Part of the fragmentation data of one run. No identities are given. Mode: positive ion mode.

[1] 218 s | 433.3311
430.3244	100
368.3573	22
431.3192	16
311.2997	16
429.3169	12
326.2810	10
202.1054	9
431.7912	8
242.0582	6
389.1983	6
193.1181	6
293.1431	5
403.1932	5
216.1219	4

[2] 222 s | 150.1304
150.1299	100
135.1039	53
136.1091	11
134.0993	7
120.0804	3
148.1074	2

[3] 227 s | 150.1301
150.1271	100
135.1030	37
134.0957	6
136.1075	5

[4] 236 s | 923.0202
923.0094	100
789.9840	67
677.9731	45
855.5551	38
565.9573	35
549.3829	35
379.2560	23
856.5571	22
790.9867	22
521.3529	19
545.9495	18
453.9518	18
857.5571	16
431.9496	14
339.9424	14
451.9464	13
499.2749	12
433.9299	11
523.9321	11
550.3901	11
229.9258	10
657.9627	10
299.1028	9
353.2216	9
904.4379	9
522.3510	9
563.9533	9
713.6306	9
319.9301	8
351.1372	8
566.9362	8
321.9343	8
454.9231	8
539.3123	7
380.2488	6
317.9386	6

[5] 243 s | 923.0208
677.9683	100
789.9839	99
923.0115	82
565.9506	44
321.9270	29
790.9879	25
545.9619	21
453.9454	19
175.9927	18
433.9446	18
411.9465	17
566.9603	17
675.9936	17
454.9363	17
773.2537	14
319.9375	13
655.9775	12
657.9761	12
678.9647	12
441.7945	11
808.0154	11
248.9253	10
299.9231	9
451.9614	9
637.9712	9
247.9291	8
770.0316	8
317.1564	8
342.9432	7

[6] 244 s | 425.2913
425.2856	100
423.3839	4
381.2402	4
422.3770	3
300.2036	2
383.2426	2
385.2499	2

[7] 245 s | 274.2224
258.1878	100
259.1908	64
272.1942	27
260.1931	18

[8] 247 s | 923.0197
789.9874	100
923.0070	74
677.9760	55
565.9592	38
790.9891	30
678.9642	29
451.9469	28
321.9261	22
657.9733	20
453.9420	18
545.9641	18
319.9333	16
454.9352	16
259.9299	14
247.9489	13
566.9600	13
320.9420	11
525.9308	11
543.9715	11
675.9604	11
229.9226	10
256.9683	10
342.9174	10
413.9245	10
808.0095	10
431.9484	8
341.9344	8
328.9669	8
433.9366	8
515.9583	7

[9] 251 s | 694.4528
694.4500	100
515.4313	7
692.4150	6
383.2364	4
625.4390	4

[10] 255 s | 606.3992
606.3985	100
603.4421	2
599.8190	1
150.1263	1
603.3083	1

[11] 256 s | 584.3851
584.3835	100
581.3766	1
489.3172	1
542.4354	1
400.9962	1
499.3230	1

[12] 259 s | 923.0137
923.0152	100
789.9881	80
677.9803	70
565.9627	50
301.2144	36
566.9658	22
321.9321	20
657.9621	19
319.9323	18
247.9277	16
388.2195	16
433.9440	15
454.9330	15
155.0001	13
453.9391	13
675.9678	13
123.1151	12
678.9698	12
341.9347	10
496.2901	10
543.9713	9
790.9800	9
852.6073	9
451.9673	8
563.9707	8
807.9873	8
642.3616	8
545.9528	7
250.9112	7
389.2171	6
413.9427	6
340.9297	6
482.9846	6
409.2264	6
320.9287	6
516.3672	6

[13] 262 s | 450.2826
365.2129	100
383.2256	93
292.1904	67
377.2535	66
283.1801	61
427.2152	47
216.1308	45
292.6915	39
377.7596	35
207.1229	32
425.2350	31
225.1350	25
366.2161	17
409.2089	17
450.2850	16
384.2283	16
401.2341	16
198.1241	14
283.6869	13
255.1068	13
378.2584	11
407.2267	11
301.1903	11
426.2435	11
293.1910	11
226.1417	11
301.6982	10
271.1601	10
309.2505	9
265.1281	9
428.2191	8
273.1170	8
284.6973	7
353.2481	7
183.1147	6
337.2119	6

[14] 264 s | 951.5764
883.5883	100
549.3872	69
379.2584	67
884.5934	50
550.3942	23
885.5950	15
527.3150	14
380.2607	14
519.2534	13
363.1735	11
361.2469	10
881.6239	7
307.1127	7
357.1875	6
519.3725	6
419.2588	6
455.3214	5
349.2480	5
381.2501	5
211.1367	5
520.3648	5
886.5987	5
866.5901	4
251.0522	4
882.6166	4
528.3210	4
402.2653	3
331.2377	3
362.2323	3
453.3192	3
529.3241	3
551.3835	3
457.2992	3

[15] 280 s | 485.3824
485.3816	100
483.3755	11
482.3653	5
282.8704	4
447.2698	4
446.3126	4
415.3037	4
443.3181	3
455.3393	3
329.1865	3
469.3129	3

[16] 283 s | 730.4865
596.2881	100
686.4353	40
658.7227	36
727.4615	33
704.0595	30
325.1692	30
710.0259	30
727.9542	26
399.2754	21
728.4883	20
711.4797	20

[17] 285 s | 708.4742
708.4654	100
706.4268	2
635.0206	1
705.4833	1
522.0193	1
704.4993	1
705.1350	1
705.9208	1
550.8054	1
644.2038	1

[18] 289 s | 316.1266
260.0583	100
262.0584	38
261.0618	27
301.2383	26
300.2314	23
300.0915	15
154.0155	9
302.0812	5
286.2080	5
272.0917	5
197.0880	4
258.0672	4
274.0664	4
245.0372	3

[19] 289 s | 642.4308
642.4240	100
639.3990	1
188.1095	1
640.3931	1
497.2794	1
639.7227	1
640.6179	1
638.8535	1
600.7346	1
601.4739	1
580.3649	1
592.4980	1
583.3433	1
623.3875	1
500.2599	1
638.4171	1

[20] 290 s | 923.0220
677.9716	100
789.9764	89
565.9577	58
453.9456	42
790.9808	31
329.2396	27
657.9666	26
675.9814	26
341.9290	23
645.7313	20
563.9768	19
566.9406	19
507.3697	19
431.9479	18
250.9135	18
471.3885	17
678.9736	16
321.9203	16
536.2863	16
348.9656	16
742.7346	16
330.2462	14
545.2836	14
299.9438	13
451.9733	13
535.3066	11
229.9185	11
320.9232	10

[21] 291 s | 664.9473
662.4236	100
465.2145	76
661.4388	73
123.0927	54
150.1309	47
660.6721	47
466.2294	45
329.2363	42
599.4019	38

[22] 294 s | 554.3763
551.3212	100
552.3246	47
552.5226	10
270.2785	5

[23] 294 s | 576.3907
576.3838	100
150.1354	1
574.3572	1
573.5219	1
558.4617	1
402.8668	1
370.8803	1
573.1057	1
536.0248	1

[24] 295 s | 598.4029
596.6002	100
554.3226	74
340.3501	62
553.3497	57
496.2970	54
283.2559	52
596.3616	47
426.7831	42
595.3807	42
559.3369	40
388.8441	37
413.2585	32
495.3017	31
532.8571	31
294.1767	29
361.1922	28
533.3630	26
556.4358	26

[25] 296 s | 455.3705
413.2648	100
301.1415	29
455.3671	27
414.2672	22
415.2779	9
302.1430	7
189.0169	4
453.3378	3
452.4172	2

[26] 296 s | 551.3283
413.2628	100
551.3276	85
507.2943	41
161.1064	38
414.2602	32
309.2768	27
301.1397	20
548.3311	19
150.1300	18
481.2799	16
495.3018	15
270.2807	14
509.3493	13

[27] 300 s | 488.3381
488.3338	100
485.3760	7
484.2928	6
447.2798	5
449.2849	3
240.9220	3
330.8898	3
413.2714	3
445.2879	2

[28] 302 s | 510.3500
507.3045	100
510.3474	50
508.3133	26
467.3228	8
484.3163	7
483.3242	7
508.4872	7
469.3565	6
466.2970	5
371.1602	4
465.3184	4
490.4495	4
209.0659	4
360.8551	4

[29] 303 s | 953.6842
495.3761	100
226.9495	64
493.3273	63
883.5847	62
884.5726	46
678.3986	45
918.0492	45
549.3951	44
599.3192	41
498.4205	39
677.3878	38
219.1680	34
497.3877	34
600.3422	34
951.5667	34
872.4949	32
365.2013	30
499.3961	30
491.3987	29
496.3274	29

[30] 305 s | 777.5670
777.5745	100
773.7260	1
444.7923	1
742.2227	1
775.4957	1
439.3416	1
712.3235	1
337.2272	1
550.8047	1

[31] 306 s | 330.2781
330.2793	100
314.2545	22
315.2549	13
270.1018	6
328.2636	4

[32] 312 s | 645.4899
645.4926	100
601.3425	10
610.4029	8
330.8867	7
489.3873	6
643.4345	6
602.3425	5
497.2661	4
642.9030	4

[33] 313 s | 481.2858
441.2989	100
442.3065	27
439.3189	8
479.3465	8
443.3036	5
315.1583	5
478.7709	3
216.8847	2

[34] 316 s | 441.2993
441.3036	100
439.3532	21
315.1626	16
438.3385	4
316.1678	3
399.3200	2
397.3035	2
189.0213	2
437.3167	1

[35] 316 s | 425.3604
423.3250	100
425.3574	98
407.2951	4
391.2497	2
156.1002	2
393.2750	2

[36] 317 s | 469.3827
469.3781	100
467.3726	45
466.5280	26
313.1878	24
427.3080	18
429.3264	14
466.3896	12
425.3470	12
431.3327	11
449.3396	9
467.5358	8
465.3624	8
428.3601	7
129.9889	6
439.3709	5
447.3192	5
445.3241	5
453.3657	5
451.3543	4

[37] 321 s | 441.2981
441.3044	100
439.3526	44
438.3304	18
315.1624	13
316.1587	7
383.2570	6
437.3368	4
384.2494	4
176.0776	3

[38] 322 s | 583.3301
583.3352	100
497.2794	99
498.2825	45
441.2174	26
539.3289	20
540.3304	14
499.2753	10
581.3712	9
442.2199	8
150.1357	5
521.2537	4
541.3298	4
580.3472	3
516.2961	3
580.5823	3
226.9470	3
384.8313	3
500.2793	3

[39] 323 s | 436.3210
436.3245	100
433.3499	26
380.2612	9
371.1607	7
301.8842	5
379.2669	5

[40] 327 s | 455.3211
453.3676	100

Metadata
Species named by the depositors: Multiple
Instrument: micrOTOF-Q II
Preparation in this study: Ethyl acetate extracts of isolate cultures; LC-MS on micrOTOF-Q II.
Sample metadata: extract: ethyl acetate; strain: isolate 201; treatment: root exudate added; medium: high phosphate medium with root exudate
Keywords: Soil, Roots, Root Exudate, Phosphate
MassIVE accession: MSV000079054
